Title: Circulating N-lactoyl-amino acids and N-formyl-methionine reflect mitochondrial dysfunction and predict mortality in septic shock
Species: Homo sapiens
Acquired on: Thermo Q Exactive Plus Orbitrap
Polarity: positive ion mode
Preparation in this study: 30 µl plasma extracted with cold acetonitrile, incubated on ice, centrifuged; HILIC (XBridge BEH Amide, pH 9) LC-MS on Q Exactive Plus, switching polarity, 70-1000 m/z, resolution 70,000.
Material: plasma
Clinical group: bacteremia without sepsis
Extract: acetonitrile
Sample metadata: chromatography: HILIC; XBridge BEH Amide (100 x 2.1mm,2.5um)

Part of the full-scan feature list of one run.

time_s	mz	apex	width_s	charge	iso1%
222	247.108	7.6e5	6	-	-
222	147.076	7.1e5	6	-	-
222	389.056	4.7e5	20	-	-
222	266.116	2.8e5	6	-	-
222	83.060	2.2e5	74	-	-
222	171.076	2.0e5	6	-	-
222	103.050	1.9e5	6	-	-
222	101.071	1.7e5	17	-	-
222	230.047	1.5e5	22	-	-
222	874.074	1.4e5	10	1	70
222	445.054	1.3e5	16	-	-
222	337.051	1.1e5	15	-	-
222	319.165	1.1e5	7	-	-
222	153.066	1.0e5	34	-	-
222	323.171	9.4e4	17	-	-
222	111.044	8.7e4	15	-	-
222	414.300	8.0e4	7	-	-
222	419.551	7.9e4	14	-	-
222	418.553	7.7e4	14	-	-
222	148.043	7.2e4	11	-	-
222	101.048	7.1e4	7	-	-
222	365.550	7.1e4	11	-	-
222	392.050	6.6e4	12	-	-
222	412.306	6.4e4	6	-	-
222	139.063	6.4e4	7	-	-
222	870.079	6.3e4	9	-	-
222	105.090	6.1e4	21	-	-
222	417.555	5.7e4	19	-	-
222	190.098	5.3e4	6	-	-
222	93.065	5.2e4	22	-	-
222	611.052	5.1e4	19	-	-
222	715.091	4.7e4	15	-	-
223	74.096	1.1e6	6	1	4
223	391.053	1.1e6	21	-	-
223	177.044	1.1e6	21	-	-
223	179.041	9.8e5	21	-	-
223	499.056	9.7e5	11	-	-
223	285.047	8.0e5	21	-	-
223	497.059	7.9e5	11	-	-
223	501.053	7.4e5	12	-	-
223	442.059	6.5e5	16	-	-
223	707.076	5.7e5	23	-	-
223	287.044	5.6e5	20	-	-
223	552.060	5.1e5	16	-	-
223	450.048	4.9e5	17	-	-
223	283.050	4.8e5	21	-	-
223	554.057	4.7e5	15	1	44
223	136.076	4.1e5	7	-	-
223	553.059	3.9e5	17	-	-
223	503.050	3.8e5	11	-	-
223	721.055	3.7e5	22	-	-
223	716.061	3.7e5	23	-	-
223	181.038	3.2e5	21	-	-
223	344.041	3.1e5	21	-	-
223	551.061	3.0e5	23	-	-
223	79.228	2.8e5	20	-	-
223	88.087	2.8e5	5	-	-
223	550.062	2.4e5	11	-	-
223	456.332	2.4e5	6	1	31
223	495.062	2.4e5	12	-	-
223	272.186	2.3e5	8	-	-
223	79.006	2.3e5	20	-	-
223	397.044	2.2e5	16	-	-
223	605.062	2.2e5	12	1	37
223	79.450	2.1e5	21	-	-
223	339.048	2.1e5	17	-	-
223	660.063	1.9e5	12	-	-
223	289.041	1.8e5	21	-	-
223	124.039	1.8e5	17	-	-
223	128.046	1.8e5	12	-	-
223	662.060	1.6e5	10	-	-
223	658.066	1.5e5	23	-	-
223	447.051	1.5e5	15	-	-
223	872.076	1.3e5	17	-	-
223	873.075	1.3e5	16	-	-
223	656.069	1.3e5	9	-	-
223	383.181	1.2e5	5	-	-
223	98.060	1.2e5	17	-	-
223	452.045	1.2e5	28	-	-
223	505.047	1.2e5	10	-	-
223	79.672	1.2e5	20	-	-
223	603.064	1.1e5	12	-	-
223	302.123	1.0e5	6	-	-
223	149.081	8.7e4	5	-	-
223	420.550	8.7e4	9	-	-
223	664.057	8.6e4	10	-	-
223	723.052	8.6e4	20	-	-
223	311.548	8.4e4	12	-	-
223	234.041	8.0e4	25	-	-
223	871.078	7.6e4	16	-	-
223	240.102	7.4e4	8	-	-
223	370.064	7.3e4	10	-	-
223	312.547	6.5e4	16	-	-
223	819.071	6.3e4	9	-	-
223	113.071	6.2e4	70	-	-
223	131.082	5.9e4	13	-	-
223	313.545	5.4e4	16	-	-
223	554.557	5.2e4	9	-	-
223	71.037	5.2e4	22	-	-
223	464.191	5.1e4	5	-	-
223	194.070	5.0e4	20	-	-
223	712.566	4.8e4	7	-	-
223	196.067	4.7e4	23	-	-
223	316.212	4.5e4	10	-	-
224	208.043	1.0e6	5	-	-
224	271.075	8.3e5	5	-	-
224	140.016	5.4e5	5	-	-
224	127.050	4.3e5	10	1	9
224	114.055	4.2e5	12	-	-
224	295.075	3.7e5	5	-	-
224	311.070	3.5e5	6	-	-
224	166.032	3.2e5	5	-	-
224	76.039	3.0e5	10	-	-
224	225.069	2.6e5	4	-	-
224	224.092	2.5e5	5	-	-
224	126.022	2.2e5	7	-	-
224	159.076	2.1e5	10	-	-
224	99.055	1.9e5	59	-	-
224	102.055	1.5e5	15	-	-
224	141.066	1.4e5	12	-	-
224	174.076	1.2e5	5	-	-
224	158.081	1.2e5	15	-	-
224	312.078	1.2e5	4	-	-
224	190.107	1.2e5	7	-	-
224	172.097	1.2e5	17	-	-
224	168.033	1.2e5	7	-	-
224	202.053	1.1e5	10	-	-
224	100.039	9.6e4	16	-	-
224	183.035	9.3e4	6	-	-
224	301.118	9.2e4	14	-	-
224	90.055	9.0e4	22	-	-
224	167.107	8.1e4	10	-	-
224	184.043	7.9e4	5	-	-
224	182.081	7.9e4	14	-	-
224	253.064	6.9e4	5	-	-
224	96.044	6.8e4	18	-	-
224	145.061	6.6e4	7	-	-
224	118.050	6.0e4	12	-	-
224	279.159	6.0e4	27	-	-
224	154.061	5.9e4	31	-	-
224	173.081	5.5e4	6	-	-
224	108.081	5.2e4	7	-	-
224	137.060	5.0e4	13	-	-
224	720.019	4.7e4	20	-	-
224	156.102	4.7e4	8	-	-
225	169.061	1.2e6	10	1	7
225	144.066	6.8e5	17	1	8
225	182.048	5.8e5	4	-	-
225	258.170	5.4e5	20	-	-
225	188.128	5.1e5	5	-	-
225	113.060	4.5e5	7	-	-
225	170.970	3.2e5	8	-	-
225	255.098	3.2e5	5	-	-
225	445.595	2.7e5	10	2	38
225	160.097	2.6e5	5	-	-
225	142.123	2.5e5	5	-	-
225	146.081	2.1e5	6	-	-
225	186.076	1.9e5	6	-	-
225	153.041	1.6e5	11	-	-
225	138.055	1.5e5	13	-	-
225	337.176	1.4e5	7	-	-
225	128.071	1.3e5	26	-	-
225	157.061	1.2e5	6	-	-
225	236.095	1.2e5	4	-	-
225	217.107	1.1e5	8	-	-
225	127.075	1.1e5	7	-	-
225	153.091	1.1e5	4	-	-
225	222.097	1.1e5	4	-	-
225	168.066	9.8e4	7	-	-
225	123.055	8.0e4	24	-	-
225	74.060	7.8e4	37	-	-
225	107.086	7.6e4	5	-	-
225	135.080	7.3e4	17	-	-
225	155.070	7.0e4	28	-	-
225	238.107	6.6e4	7	-	-
225	154.086	6.0e4	11	-	-
225	361.166	5.3e4	5	-	-
225	244.079	5.3e4	7	-	-
225	154.050	4.8e4	11	-	-
226	466.316	7.5e5	6	1	30
226	175.071	6.6e5	8	-	-
226	430.295	3.3e5	6	1	20
226	102.066	2.9e5	7	-	-
226	483.343	2.0e5	5	1	34
226	131.058	1.7e5	7	-	-
226	412.284	1.1e5	5	-	-
226	229.155	1.0e5	6	-	-
226	269.190	1.0e5	4	-	-
226	187.097	9.4e4	10	-	-
226	190.144	5.6e4	11	-	-
228	497.051	5.1e5	5	1	21
228	448.306	2.7e5	5	-	-
228	85.028	2.2e5	10	-	-
228	256.224	1.7e5	7	-	-
228	142.098	1.7e5	7	-	-
228	144.982	1.3e5	55	-	-
228	286.140	1.2e5	8	-	-
228	368.080	1.1e5	6	-	-
228	150.113	1.0e5	7	-	-
228	454.316	8.5e4	6	-	-
